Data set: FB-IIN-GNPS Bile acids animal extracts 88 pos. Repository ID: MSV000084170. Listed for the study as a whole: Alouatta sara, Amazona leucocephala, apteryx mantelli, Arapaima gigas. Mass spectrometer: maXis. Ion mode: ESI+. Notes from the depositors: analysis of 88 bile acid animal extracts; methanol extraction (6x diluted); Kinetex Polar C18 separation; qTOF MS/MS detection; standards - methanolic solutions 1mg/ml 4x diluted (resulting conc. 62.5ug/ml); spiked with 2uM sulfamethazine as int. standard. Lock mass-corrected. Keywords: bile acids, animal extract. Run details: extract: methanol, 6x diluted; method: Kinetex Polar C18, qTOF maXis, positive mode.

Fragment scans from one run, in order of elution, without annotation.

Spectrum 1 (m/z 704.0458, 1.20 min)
S (over 50%): m/z 644.007
M (10 to 50%): m/z 602.016
W (up to 10%): m/z 645.016, 622.029, 623.027

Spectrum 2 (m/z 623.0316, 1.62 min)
S (over 50%): m/z 623.032, 540.005
M (10 to 50%): m/z 477.990, 558.016, 475.995, 393.971, 455.987, 413.977, 415.972, 541.010

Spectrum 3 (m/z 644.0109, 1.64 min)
S (over 50%): m/z 644.013
M (10 to 50%): m/z 602.018, 603.023
W (up to 10%): m/z 435.989

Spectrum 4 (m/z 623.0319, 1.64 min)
S (over 50%): m/z 623.032, 540.007
M (10 to 50%): m/z 477.990, 558.016, 475.994, 455.986, 393.969, 415.972, 413.976, 541.009

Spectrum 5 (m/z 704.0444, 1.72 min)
S (over 50%): m/z 644.015
M (10 to 50%): m/z 602.028, 644.998
W (up to 10%): m/z 582.019, 645.038, 622.040, 453.283, 562.005

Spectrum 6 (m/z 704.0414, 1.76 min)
S (over 50%): m/z 644.011
M (10 to 50%): m/z 602.022, 645.040
W (up to 10%): m/z 582.021, 645.009, 685.969, 277.157, 495.296, 646.008

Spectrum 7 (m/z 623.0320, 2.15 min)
S (over 50%): m/z 623.032, 540.006
M (10 to 50%): m/z 477.990, 558.017, 393.970, 475.994, 455.987, 415.973, 541.010, 413.978

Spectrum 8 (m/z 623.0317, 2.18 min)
S (over 50%): m/z 623.031, 540.007
M (10 to 50%): m/z 477.990, 558.016, 475.993, 393.970, 455.987, 415.973, 413.977, 541.009

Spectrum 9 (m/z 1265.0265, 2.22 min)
S (over 50%): m/z 644.009
M (10 to 50%): m/z 645.010, 622.028
W (up to 10%): m/z 278.226, 223.100

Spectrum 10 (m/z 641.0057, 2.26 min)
S (over 50%): m/z 602.026
M (10 to 50%): m/z 540.002, 538.022, 603.024, 471.062, 458.852

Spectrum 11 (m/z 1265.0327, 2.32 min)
S (over 50%): m/z 644.010
M (10 to 50%): m/z 645.024, 622.031
W (up to 10%): m/z 540.974, 623.042, 1005.129, 1044.260

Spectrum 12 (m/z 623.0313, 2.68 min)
S (over 50%): m/z 540.007, 623.032
M (10 to 50%): m/z 477.989, 558.017, 393.971, 475.994, 455.988, 413.977, 415.974, 541.009

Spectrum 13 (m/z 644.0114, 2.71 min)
S (over 50%): m/z 644.010
M (10 to 50%): m/z 602.020
W (up to 10%): m/z 582.007, 562.014, 603.030, 265.884, 537.991, 602.981

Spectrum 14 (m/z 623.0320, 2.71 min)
S (over 50%): m/z 623.032, 540.006
M (10 to 50%): m/z 477.990, 558.016, 475.993, 393.970, 455.988, 415.971, 413.976, 541.009

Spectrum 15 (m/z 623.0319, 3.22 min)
S (over 50%): m/z 623.032, 540.006
M (10 to 50%): m/z 477.989, 558.018, 475.993, 393.970, 455.987, 413.977, 415.972, 541.009

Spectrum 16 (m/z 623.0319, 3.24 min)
S (over 50%): m/z 623.032, 540.007
M (10 to 50%): m/z 477.990, 558.016, 475.993, 455.987, 393.970, 413.977, 415.974, 541.010

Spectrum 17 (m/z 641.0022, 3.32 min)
S (over 50%): m/z 602.019
M (10 to 50%): m/z 640.994, 603.023, 202.109, 297.020, 321.014, 335.951, 582.026, 351.973
W (up to 10%): m/z 617.969

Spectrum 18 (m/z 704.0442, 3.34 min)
S (over 50%): m/z 644.014
M (10 to 50%): m/z 602.018
W (up to 10%): m/z 622.031, 646.033, 373.013, 614.653

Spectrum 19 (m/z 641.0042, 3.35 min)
S (over 50%): m/z 602.023
M (10 to 50%): m/z 640.998, 582.019, 603.027, 638.007
W (up to 10%): m/z 370.100, 259.947

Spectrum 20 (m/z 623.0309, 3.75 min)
S (over 50%): m/z 540.006, 623.032
M (10 to 50%): m/z 477.988, 558.017, 475.993, 393.971, 455.987, 413.976, 415.973, 331.954

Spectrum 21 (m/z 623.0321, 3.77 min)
S (over 50%): m/z 540.005, 623.031
M (10 to 50%): m/z 477.989, 558.017, 393.971, 475.993, 455.986, 331.952, 541.009, 413.976

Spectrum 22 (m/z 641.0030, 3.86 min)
S (over 50%): m/z 602.027
M (10 to 50%): m/z 603.032, 582.012, 333.938, 604.020, 283.238, 369.026

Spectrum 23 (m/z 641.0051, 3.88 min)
S (over 50%): m/z 602.022
M (10 to 50%): m/z 641.007, 503.240, 506.982, 622.040
W (up to 10%): m/z 531.994, 446.227, 249.000

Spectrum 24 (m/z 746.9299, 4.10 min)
S (over 50%): m/z 480.277
M (10 to 50%): m/z 498.288, 481.281
W (up to 10%): m/z 462.267, 499.291, 126.022, 482.279, 355.263, 337.252, 463.271

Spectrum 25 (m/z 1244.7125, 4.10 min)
S (over 50%): m/z 995.567, 996.570, 498.288
M (10 to 50%): m/z 480.277, 997.572, 499.291
W (up to 10%): m/z 998.574, 481.280, 500.288, 482.279

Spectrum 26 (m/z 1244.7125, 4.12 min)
S (over 50%): m/z 995.569, 996.571, 498.288
M (10 to 50%): m/z 480.277, 997.572, 499.292
W (up to 10%): m/z 998.572, 481.280, 500.289, 482.279

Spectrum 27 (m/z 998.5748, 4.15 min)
S (over 50%): m/z 480.277
M (10 to 50%): m/z 498.288, 481.280, 499.291, 482.279, 462.267
W (up to 10%): m/z 995.568, 126.022, 355.263, 996.570

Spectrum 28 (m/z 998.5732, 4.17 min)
S (over 50%): m/z 480.278
M (10 to 50%): m/z 481.281, 498.288, 499.291, 482.279, 462.267
W (up to 10%): m/z 126.022, 995.569, 355.263, 996.572

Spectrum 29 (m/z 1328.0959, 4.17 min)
S (over 50%): m/z 995.568, 996.571, 498.288
M (10 to 50%): m/z 480.278, 997.571, 499.292, 998.573
W (up to 10%): m/z 481.280, 500.289, 482.279

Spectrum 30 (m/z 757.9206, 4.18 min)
S (over 50%): m/z 520.269, 480.276
M (10 to 50%): m/z 521.272, 498.287, 481.280, 148.003
W (up to 10%): m/z 522.270, 499.291, 462.266, 482.279

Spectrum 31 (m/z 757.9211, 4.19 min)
S (over 50%): m/z 520.269, 480.277
M (10 to 50%): m/z 521.273, 498.288, 481.280, 148.003
W (up to 10%): m/z 522.272, 126.023, 462.266, 499.290

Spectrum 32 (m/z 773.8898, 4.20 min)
S (over 50%): m/z 480.277
M (10 to 50%): m/z 481.279, 498.286, 126.022, 355.263, 462.268
W (up to 10%): m/z 482.278, 534.196, 337.252, 659.214

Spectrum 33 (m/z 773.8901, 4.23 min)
S (over 50%): m/z 480.277
M (10 to 50%): m/z 481.282, 498.287, 126.022, 462.268, 482.278
W (up to 10%): m/z 355.263, 534.194, 337.251, 520.270

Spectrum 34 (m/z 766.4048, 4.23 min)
S (over 50%): m/z 480.276
M (10 to 50%): m/z 520.270, 481.279, 498.288, 355.263, 126.022, 462.267, 482.278, 521.273
W (up to 10%): m/z 536.240

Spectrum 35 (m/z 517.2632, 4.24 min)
S (over 50%): m/z 148.004, 480.277
M (10 to 50%): m/z 126.022, 355.263, 337.252, 481.279, 462.268, 502.257, 356.265
W (up to 10%): m/z 338.255

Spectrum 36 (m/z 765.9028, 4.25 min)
S (over 50%): m/z 480.276
M (10 to 50%): m/z 520.269, 481.282, 498.288, 126.022, 462.266
W (up to 10%): m/z 482.280, 355.263, 521.273, 337.250

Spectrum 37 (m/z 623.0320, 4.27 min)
S (over 50%): m/z 623.031, 540.006
M (10 to 50%): m/z 477.989, 558.016, 475.993, 393.970, 455.987, 413.977, 415.972, 541.007

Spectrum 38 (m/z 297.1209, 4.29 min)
S (over 50%): m/z 215.962
M (10 to 50%): m/z 197.951, 268.102, 220.964
W (up to 10%): m/z 173.136, 159.116, 213.946, 179.940, 269.187, 147.113

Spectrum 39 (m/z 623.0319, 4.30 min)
S (over 50%): m/z 623.031, 540.006
M (10 to 50%): m/z 477.989, 558.016, 475.993, 393.970, 455.987, 413.977, 415.971, 541.008

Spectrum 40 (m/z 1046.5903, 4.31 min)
S (over 50%): m/z 415.320, 433.330, 480.277, 498.288
M (10 to 50%): m/z 416.324, 434.334, 481.280, 451.341, 966.632, 397.310

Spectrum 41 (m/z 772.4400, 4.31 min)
S (over 50%): m/z 480.277, 415.320
M (10 to 50%): m/z 433.330, 498.289, 481.281, 416.323, 434.334, 462.267, 499.291
W (up to 10%): m/z 126.022

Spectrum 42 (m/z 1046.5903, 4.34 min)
S (over 50%): m/z 415.320, 433.330, 480.277, 498.288
M (10 to 50%): m/z 416.323, 434.334, 481.280, 451.340, 397.311, 499.292

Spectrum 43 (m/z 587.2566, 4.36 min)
S (over 50%): m/z 587.256
M (10 to 50%): m/z 569.245
W (up to 10%): m/z 558.014, 491.329, 532.201, 471.269, 211.154, 536.228, 413.237, 492.343

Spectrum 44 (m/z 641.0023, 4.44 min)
S (over 50%): m/z 602.025
M (10 to 50%): m/z 465.285, 552.225, 542.260, 603.025, 554.238, 529.175, 575.213, 240.084, 279.132

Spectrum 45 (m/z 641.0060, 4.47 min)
S (over 50%): m/z 602.022
M (10 to 50%): m/z 641.008, 278.881, 396.853, 582.038, 581.979, 428.230

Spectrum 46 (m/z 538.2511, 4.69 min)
S (over 50%): m/z 538.250
M (10 to 50%): m/z 520.239
W (up to 10%): m/z 502.239, 521.249, 518.208, 486.264, 399.333, 536.218, 148.009, 503.234

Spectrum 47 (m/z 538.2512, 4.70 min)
S (over 50%): m/z 538.251
M (10 to 50%): m/z 520.243, 502.229, 521.248, 503.231
W (up to 10%): m/z 148.003, 277.188, 337.253, 377.276, 536.217

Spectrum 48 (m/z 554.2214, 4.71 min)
S (over 50%): m/z 475.340
M (10 to 50%): m/z 457.327, 476.335, 518.199, 519.204, 502.299, 377.276, 213.163
W (up to 10%): m/z 458.336, 220.064

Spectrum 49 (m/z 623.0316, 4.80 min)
S (over 50%): m/z 623.033, 540.007
M (10 to 50%): m/z 477.990, 558.018, 475.993, 393.971, 455.988, 413.978, 541.009, 415.972

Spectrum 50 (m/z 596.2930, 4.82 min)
S (over 50%): m/z 596.290
M (10 to 50%): m/z 578.286
W (up to 10%): m/z 148.002, 579.277, 534.195, 401.274, 306.101, 206.157, 593.326, 594.274

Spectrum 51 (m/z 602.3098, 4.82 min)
S (over 50%): m/z 602.309
W (up to 10%): m/z 600.306, 596.300, 105.066, 149.136, 566.311, 161.137, 519.278, 582.286, 576.272

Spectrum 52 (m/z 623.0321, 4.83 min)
S (over 50%): m/z 540.006, 623.032
M (10 to 50%): m/z 477.989, 558.016, 475.995, 393.970, 455.988, 413.977, 415.972, 541.010

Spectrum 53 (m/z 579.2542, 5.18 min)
S (over 50%): m/z 520.220, 538.228, 556.239
M (10 to 50%): m/z 539.230, 504.183, 521.219, 518.205, 519.217, 540.255, 522.219

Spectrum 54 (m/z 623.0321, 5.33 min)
S (over 50%): m/z 540.006, 623.033
M (10 to 50%): m/z 477.989, 558.018, 475.994, 393.971, 455.987, 415.972, 541.010, 413.976

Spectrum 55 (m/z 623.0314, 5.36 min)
S (over 50%): m/z 623.032, 540.007
M (10 to 50%): m/z 477.989, 558.016, 475.994, 393.971, 455.988, 413.977, 415.972, 541.009

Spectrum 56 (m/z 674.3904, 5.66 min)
S (over 50%): m/z 498.358
M (10 to 50%): m/z 499.357, 220.097, 276.164, 184.074, 277.162
W (up to 10%): m/z 540.375, 141.040, 221.102, 208.062

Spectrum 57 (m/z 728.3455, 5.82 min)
S (over 50%): m/z 511.286, 493.277
M (10 to 50%): m/z 512.293, 687.316, 266.980, 494.281, 625.322, 530.301, 175.149, 529.302

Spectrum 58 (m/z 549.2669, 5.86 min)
S (over 50%): m/z 181.049
M (10 to 50%): m/z 237.113, 133.973, 151.977, 372.293
W (up to 10%): m/z 494.004, 181.012, 303.070, 182.047, 99.990

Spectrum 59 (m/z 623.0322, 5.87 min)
S (over 50%): m/z 540.006, 623.033
M (10 to 50%): m/z 477.990, 558.017, 393.971, 475.993, 455.987, 413.976, 331.953, 541.009

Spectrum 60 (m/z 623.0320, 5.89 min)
S (over 50%): m/z 540.006, 623.032
M (10 to 50%): m/z 477.989, 558.017, 475.994, 393.970, 455.986, 415.973, 413.975, 541.007
